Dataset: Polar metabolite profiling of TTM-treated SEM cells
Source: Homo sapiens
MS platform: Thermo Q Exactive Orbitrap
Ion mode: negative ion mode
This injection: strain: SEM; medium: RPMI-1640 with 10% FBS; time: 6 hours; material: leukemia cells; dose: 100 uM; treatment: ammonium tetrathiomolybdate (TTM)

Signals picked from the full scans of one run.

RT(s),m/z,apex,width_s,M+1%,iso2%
802,346.041,2.8e5,62,-,-
806,359.025,1.4e6,33,-,-
806,247.009,7.4e5,45,-,-
806,174.988,5.5e5,13,-,-
806,350.036,4.0e5,19,-,-
806,376.051,2.6e5,44,-,-
806,154.942,2.5e5,89,-,-
806,281.030,2.4e5,80,-,-
806,304.039,2.2e5,69,-,-
808,262.020,2.7e5,27,-,-
809,394.061,4.4e5,19,-,-
810,265.019,1.8e6,18,9,-
810,431.046,3.2e5,72,-,-
810,332.034,2.9e5,22,-,-
812,122.024,5.3e5,38,-,-
813,210.004,1.8e6,15,-,-
813,187.024,1.8e6,20,8,-
813,166.014,1.0e6,21,-,-
813,433.062,5.2e5,96,-,-
813,292.031,4.4e5,40,-,-
813,377.036,4.4e5,104,-,-
813,445.062,3.9e5,84,-,-
813,449.057,3.5e5,85,-,-
813,467.067,2.3e5,25,-,-
813,226.007,2.3e5,25,-,-
815,331.030,2.1e6,31,-,-
815,175.024,7.7e5,32,-,-
815,233.030,6.3e5,31,-,-
815,415.051,3.6e5,97,-,-
815,407.047,3.4e5,75,-,-
815,284.041,3.3e5,79,-,-
815,396.970,2.4e5,27,-,-
815,424.036,2.4e5,14,-,-
815,285.036,2.3e5,31,-,-
816,342.044,1.3e6,17,13,-
816,383.025,4.9e5,21,-,-
817,140.983,2.7e6,13,-,-
817,225.004,2.2e6,24,-,-
817,373.041,2.2e6,33,13,-
817,240.051,1.8e6,15,14,-
